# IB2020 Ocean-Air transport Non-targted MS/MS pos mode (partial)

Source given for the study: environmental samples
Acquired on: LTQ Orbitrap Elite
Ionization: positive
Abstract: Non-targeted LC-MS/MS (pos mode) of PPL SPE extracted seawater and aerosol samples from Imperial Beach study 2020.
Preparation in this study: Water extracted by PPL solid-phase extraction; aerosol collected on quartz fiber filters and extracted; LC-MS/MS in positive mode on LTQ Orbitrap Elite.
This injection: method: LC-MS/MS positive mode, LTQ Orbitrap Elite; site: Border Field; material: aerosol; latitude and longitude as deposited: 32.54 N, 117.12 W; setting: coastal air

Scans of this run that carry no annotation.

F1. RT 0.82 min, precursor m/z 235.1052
111.053 | 13; 131.973 | 2; 147.116 | 1; 151.038 | 42; 175.111 | 1
183.022 | 1; 189.052 | 1; 189.066 | 1; 189.090 | 2; 191.116 | 1
193.085 | 2; 193.120 | 1; 199.018 | 2; 209.002 | 1; 217.098 | 1
217.121 | 2; 217.160 | 2; 227.012 | 9; 235.104 | 100

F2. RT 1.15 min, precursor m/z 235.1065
111.053 | 14; 121.100 | 1; 133.064 | 1; 151.038 | 41; 151.074 | 1
161.059 | 1; 161.095 | 1; 165.090 | 1; 175.074 | 1; 175.087 | 1
175.147 | 1; 189.090 | 1; 189.127 | 1; 193.084 | 1; 207.028 | 1
207.063 | 1; 207.113 | 1; 207.137 | 1; 217.014 | 3; 217.096 | 2
235.106 | 100

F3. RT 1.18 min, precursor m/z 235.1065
111.053 | 13; 137.059 | 1; 151.038 | 37; 161.059 | 1; 163.074 | 1
165.090 | 1; 175.073 | 1; 175.086 | 1; 175.111 | 1; 179.033 | 1
179.069 | 1; 179.105 | 1; 189.054 | 2; 189.089 | 1; 207.065 | 1
217.012 | 2; 217.061 | 1; 217.101 | 2; 217.121 | 2; 217.158 | 2
235.106 | 100

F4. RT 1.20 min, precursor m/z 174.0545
146.059 | 1; 174.054 | 100

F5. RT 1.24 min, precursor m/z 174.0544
174.054 | 100; 174.091 | 23; 174.102 | 14; 174.127 | 2; 174.147 | 2
174.184 | 2

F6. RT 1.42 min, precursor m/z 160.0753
132.080 | 1; 160.074 | 100

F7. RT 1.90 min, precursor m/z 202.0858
170.080 | 1; 174.054 | 1; 174.091 | 1; 184.075 | 1; 184.096 | 1
184.132 | 1; 185.080 | 1; 202.085 | 100

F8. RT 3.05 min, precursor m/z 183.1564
123.080 | 2; 165.091 | 3; 165.146 | 100; 183.158 | 7

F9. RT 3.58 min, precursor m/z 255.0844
135.080 | 3; 137.059 | 3; 163.075 | 4; 167.070 | 4; 173.095 | 5
177.054 | 4; 177.090 | 8; 181.085 | 3; 191.105 | 8; 195.062 | 98
195.100 | 11; 205.085 | 3; 209.080 | 7; 209.116 | 11; 219.101 | 11
223.058 | 7; 223.094 | 5; 227.069 | 5; 237.075 | 8; 237.110 | 16
237.159 | 9; 255.085 | 100

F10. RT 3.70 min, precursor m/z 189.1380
143.085 | 1; 147.080 | 1; 161.059 | 2; 161.095 | 2; 171.116 | 1
189.138 | 100

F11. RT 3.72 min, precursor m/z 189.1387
133.064 | 1; 143.085 | 1; 147.080 | 1; 161.059 | 2; 161.095 | 2
171.116 | 1; 189.138 | 100

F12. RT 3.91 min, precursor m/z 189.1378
133.064 | 1; 143.085 | 1; 147.080 | 1; 161.059 | 2; 161.095 | 2
171.044 | 1; 189.138 | 100

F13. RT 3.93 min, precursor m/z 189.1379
143.085 | 1; 145.027 | 1; 147.080 | 1; 161.059 | 2; 161.096 | 2
189.138 | 100

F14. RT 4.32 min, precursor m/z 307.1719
185.136 | 100; 186.139 | 8; 307.172 | 78

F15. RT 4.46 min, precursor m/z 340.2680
89.059 | 51; 103.075 | 49; 119.883 | 50; 150.090 | 36; 160.157 | 31
193.048 | 32; 234.073 | 36; 255.992 | 90; 262.107 | 47; 276.089 | 40
280.057 | 51; 295.817 | 34; 296.123 | 93; 298.068 | 48; 304.155 | 36
308.114 | 63; 308.188 | 54; 312.088 | 79; 322.069 | 79; 322.105 | 100
322.164 | 50; 322.199 | 71

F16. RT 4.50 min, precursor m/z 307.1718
153.110 | 3; 185.136 | 100; 307.174 | 56

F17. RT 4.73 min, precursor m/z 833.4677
833.467 | 100

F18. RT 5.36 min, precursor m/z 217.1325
96.080 | 3; 105.033 | 100; 114.091 | 2; 147.080 | 3; 157.064 | 2
157.101 | 3; 161.059 | 2; 161.096 | 2; 171.080 | 4; 171.116 | 3
175.075 | 5; 175.111 | 3; 189.055 | 3; 189.090 | 8; 189.127 | 3
199.075 | 6; 199.109 | 3; 217.136 | 65

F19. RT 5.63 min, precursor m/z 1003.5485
67.920 | 2; 70.006 | 2; 125.876 | 2; 136.932 | 3; 152.058 | 5
186.133 | 3; 344.026 | 3; 475.245 | 9; 493.260 | 24; 524.659 | 2
533.292 | 19; 551.300 | 28; 591.321 | 5; 609.341 | 7; 733.509 | 3
858.899 | 3; 976.629 | 2; 1003.561 | 100

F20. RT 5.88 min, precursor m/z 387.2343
387.234 | 100

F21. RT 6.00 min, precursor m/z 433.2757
432.263 | 26; 433.183 | 3; 433.275 | 100

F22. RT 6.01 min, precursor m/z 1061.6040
59.029 | 2; 107.039 | 3; 116.007 | 3; 186.135 | 2; 270.889 | 2
334.927 | 3; 392.240 | 3; 475.247 | 5; 476.681 | 3; 479.479 | 4
493.260 | 18; 533.290 | 17; 534.291 | 6; 551.302 | 40; 552.302 | 7
591.336 | 12; 609.344 | 14; 610.339 | 4; 647.043 | 2; 649.367 | 4
796.497 | 3; 1061.604 | 100

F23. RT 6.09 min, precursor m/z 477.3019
476.291 | 12; 477.215 | 3; 477.302 | 100

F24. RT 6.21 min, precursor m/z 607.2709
111.044 | 2; 214.851 | 2; 321.850 | 2; 450.357 | 2; 487.322 | 36
607.267 | 100

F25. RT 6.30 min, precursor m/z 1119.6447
76.024 | 4; 216.226 | 4; 321.665 | 4; 368.889 | 4; 404.787 | 4
419.415 | 4; 493.259 | 13; 521.224 | 4; 533.285 | 12; 551.302 | 24
552.306 | 7; 588.611 | 4; 591.330 | 12; 592.343 | 6; 609.343 | 24
649.368 | 7; 667.380 | 10; 717.401 | 4; 743.064 | 4; 870.236 | 4
1093.561 | 4; 1119.646 | 100

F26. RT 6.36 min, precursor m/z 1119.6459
53.065 | 3; 90.041 | 3; 337.785 | 3; 415.955 | 3; 493.255 | 10
533.289 | 12; 551.301 | 41; 552.298 | 6; 591.331 | 18; 609.343 | 30
610.341 | 10; 611.048 | 3; 649.363 | 5; 667.378 | 8; 668.384 | 3
700.975 | 3; 861.648 | 3; 887.884 | 3; 1119.644 | 100

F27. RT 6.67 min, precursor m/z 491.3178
490.305 | 15; 491.317 | 100

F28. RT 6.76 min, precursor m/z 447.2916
446.279 | 29; 447.196 | 3; 447.291 | 100

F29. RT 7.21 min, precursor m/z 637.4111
636.400 | 11; 637.411 | 100

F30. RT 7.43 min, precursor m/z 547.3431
547.252 | 22; 547.342 | 100

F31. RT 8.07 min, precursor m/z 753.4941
753.494 | 100

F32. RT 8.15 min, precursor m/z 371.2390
109.101 | 1; 125.096 | 1; 371.239 | 100

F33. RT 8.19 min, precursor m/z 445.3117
95.085 | 84; 99.044 | 57; 109.101 | 84; 119.085 | 58; 123.080 | 56
129.054 | 55; 135.080 | 61; 137.059 | 55; 139.075 | 57; 147.081 | 58
147.117 | 81; 149.096 | 58; 153.091 | 61; 161.096 | 54; 165.090 | 57
179.107 | 56; 181.085 | 64; 193.086 | 59; 203.106 | 58; 235.095 | 63
295.191 | 54; 431.997 | 100

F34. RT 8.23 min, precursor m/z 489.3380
89.059 | 1; 109.101 | 1; 121.065 | 1; 121.101 | 1; 124.999 | 1
125.095 | 1; 133.100 | 1; 137.059 | 1; 147.079 | 1; 151.111 | 1
153.091 | 1; 161.096 | 1; 165.091 | 1; 189.090 | 1; 219.064 | 1
231.099 | 1; 243.173 | 1; 275.124 | 1; 331.118 | 1; 479.999 | 2
485.852 | 1; 489.336 | 100

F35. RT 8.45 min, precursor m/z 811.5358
811.535 | 100

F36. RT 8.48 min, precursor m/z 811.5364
811.535 | 100; 811.664 | 4; 811.723 | 4

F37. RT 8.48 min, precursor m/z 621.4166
184.072 | 1; 621.417 | 100

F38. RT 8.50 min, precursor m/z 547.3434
547.343 | 100

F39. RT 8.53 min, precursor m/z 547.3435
547.343 | 100

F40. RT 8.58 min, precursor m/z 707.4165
345.187 | 2; 403.226 | 2; 563.374 | 7; 635.395 | 72; 636.396 | 17
707.424 | 100

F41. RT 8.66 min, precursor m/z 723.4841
722.459 | 2; 723.484 | 100; 723.643 | 3

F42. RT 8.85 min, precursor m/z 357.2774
356.053 | 7; 356.113 | 5; 357.070 | 100; 357.119 | 18; 357.279 | 74

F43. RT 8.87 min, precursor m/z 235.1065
111.053 | 21; 151.039 | 51; 152.042 | 3; 235.105 | 100

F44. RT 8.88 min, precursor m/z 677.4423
677.442 | 100

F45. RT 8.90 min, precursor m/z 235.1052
111.053 | 18; 151.039 | 47; 152.042 | 2; 235.105 | 100

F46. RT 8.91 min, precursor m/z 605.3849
605.384 | 100

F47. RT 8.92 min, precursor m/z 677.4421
677.442 | 100

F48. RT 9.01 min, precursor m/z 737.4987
737.498 | 100

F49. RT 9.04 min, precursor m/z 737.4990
737.498 | 100

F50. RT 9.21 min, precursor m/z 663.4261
663.425 | 100

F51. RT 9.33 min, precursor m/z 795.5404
795.540 | 100; 795.669 | 3; 795.723 | 3

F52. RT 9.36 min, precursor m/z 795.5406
795.540 | 100

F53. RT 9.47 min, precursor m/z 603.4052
561.357 | 1; 603.405 | 100

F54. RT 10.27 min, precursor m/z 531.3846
411.307 | 1; 531.384 | 100

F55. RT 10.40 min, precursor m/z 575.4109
575.289 | 12; 575.411 | 100

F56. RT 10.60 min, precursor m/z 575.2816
455.333 | 5; 456.336 | 1; 495.325 | 2; 575.282 | 100

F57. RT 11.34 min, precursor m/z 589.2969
469.348 | 3; 470.353 | 1; 509.339 | 1; 589.297 | 100

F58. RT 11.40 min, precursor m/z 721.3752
211.092 | 1; 437.213 | 2; 533.378 | 2; 534.379 | 1; 601.424 | 3
602.427 | 1; 721.375 | 100

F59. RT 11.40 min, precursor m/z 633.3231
475.339 | 1; 513.374 | 4; 514.380 | 1; 553.370 | 1; 633.323 | 100

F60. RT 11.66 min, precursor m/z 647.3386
527.389 | 3; 528.395 | 1; 647.338 | 100

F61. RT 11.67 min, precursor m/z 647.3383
527.390 | 3; 528.393 | 1; 567.383 | 1; 647.338 | 100

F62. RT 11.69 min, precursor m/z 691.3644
571.416 | 3; 572.418 | 1; 691.364 | 100

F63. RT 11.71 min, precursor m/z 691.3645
571.414 | 3; 572.419 | 1; 691.364 | 100
